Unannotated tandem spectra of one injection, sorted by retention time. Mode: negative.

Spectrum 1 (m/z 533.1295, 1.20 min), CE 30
191.0561 100

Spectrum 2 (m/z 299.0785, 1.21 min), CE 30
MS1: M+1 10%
126.9047 100
119.0360 50

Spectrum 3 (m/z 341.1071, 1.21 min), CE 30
161.0237 100
135.0441 63
133.0293 30
161.8733 11

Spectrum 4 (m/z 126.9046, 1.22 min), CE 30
126.9034 100

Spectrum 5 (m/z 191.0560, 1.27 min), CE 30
111.0086 100

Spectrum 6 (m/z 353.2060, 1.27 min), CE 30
191.0557 100
135.0449 76
179.0348 32
134.0367 8
173.0449 4
161.0246 4
127.0391 4
155.0347 3
191.1340 3
111.0456 2
191.1504 2
109.0307 2

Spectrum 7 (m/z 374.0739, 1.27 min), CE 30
247.0354 100

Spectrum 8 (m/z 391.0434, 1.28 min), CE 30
216.9914 100
135.0432 36

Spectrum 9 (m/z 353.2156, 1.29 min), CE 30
191.0560 100
135.0447 83
179.0345 35
134.0373 11
127.0395 3
161.0234 3
111.0454 3
107.0502 3
173.0461 2
133.0293 2
191.1346 2
155.0345 2

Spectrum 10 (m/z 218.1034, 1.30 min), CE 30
157.5022 100

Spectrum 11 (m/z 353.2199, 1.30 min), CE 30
191.0559 100
135.0448 83
179.0349 33
134.0367 8
161.0242 4
173.0450 4
127.0396 4
191.1348 3
111.0443 2

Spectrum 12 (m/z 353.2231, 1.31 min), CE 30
191.0560 100
135.0446 81
179.0345 33
134.0370 10
161.0239 5
127.0396 4
173.0446 3
191.1486 3
155.0359 2
107.0498 2
135.1178 2
191.1290 2

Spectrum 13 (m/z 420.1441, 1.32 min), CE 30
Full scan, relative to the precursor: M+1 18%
143.0466 100
128.0354 97
160.0063 61

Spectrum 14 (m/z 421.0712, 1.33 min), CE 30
375.0696 100
201.0167 83
179.0344 34
259.0311 22
135.0443 19
157.0265 13
375.4630 6

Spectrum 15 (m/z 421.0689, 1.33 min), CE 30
201.0165 100
375.0691 87
179.0344 36
135.0461 13
173.0456 13
155.0353 7

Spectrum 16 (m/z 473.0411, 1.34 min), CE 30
179.0341 100
191.0557 100
375.0718 64

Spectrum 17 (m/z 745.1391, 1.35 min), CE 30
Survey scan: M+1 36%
391.0437 100
375.0730 17
353.0868 14
191.0520 8

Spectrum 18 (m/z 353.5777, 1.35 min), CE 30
191.0556 100
135.0443 71
136.0481 67
192.0588 50
180.0380 28
179.0342 26
134.0371 10
111.0448 4
161.0239 4
174.0469 4

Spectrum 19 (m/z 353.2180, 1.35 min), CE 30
191.0559 100
135.0447 84
179.0348 37
134.0370 8
161.0246 4
127.0395 3
191.1360 3
173.0450 3
135.1112 2
107.0493 2
111.0446 2

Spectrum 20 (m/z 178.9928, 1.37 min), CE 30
134.0364 100

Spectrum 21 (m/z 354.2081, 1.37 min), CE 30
191.0559 100
192.0593 76
135.0445 73
136.0481 66
180.0381 36
179.0347 29
134.0366 8
173.0453 5
162.0289 5
192.1410 5
191.1342 3
133.0282 3
127.0390 2
107.0507 2
156.0372 2

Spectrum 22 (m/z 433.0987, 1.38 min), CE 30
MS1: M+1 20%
168.0049 100
149.9986 24

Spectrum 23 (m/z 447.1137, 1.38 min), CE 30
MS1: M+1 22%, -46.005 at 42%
152.0111 100

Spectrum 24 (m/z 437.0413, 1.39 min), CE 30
391.0435 100
216.9902 64
179.0322 32
123.2553 24

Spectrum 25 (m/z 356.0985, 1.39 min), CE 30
135.0437 100

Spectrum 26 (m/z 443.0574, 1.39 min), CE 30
191.0560 100
375.0699 69
179.0351 60
201.0158 56
135.0446 30

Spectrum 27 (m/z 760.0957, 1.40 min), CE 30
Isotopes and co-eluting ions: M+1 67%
407.0052 100
408.0151 77
553.0574 64

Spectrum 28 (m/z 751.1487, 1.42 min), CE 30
375.0696 100

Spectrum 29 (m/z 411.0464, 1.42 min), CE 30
201.0160 100
375.0692 78
179.0349 47
135.0444 32

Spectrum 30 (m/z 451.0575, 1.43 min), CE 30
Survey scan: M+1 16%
191.0560 100
179.0362 69
135.0433 20

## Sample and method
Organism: Ipomoea batatas
Acquired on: Shimadzu LCMS-9030
Method: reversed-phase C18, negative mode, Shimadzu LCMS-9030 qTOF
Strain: Blesbok
Extract: 80% methanol
Material: leaves
This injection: number: 1
Study: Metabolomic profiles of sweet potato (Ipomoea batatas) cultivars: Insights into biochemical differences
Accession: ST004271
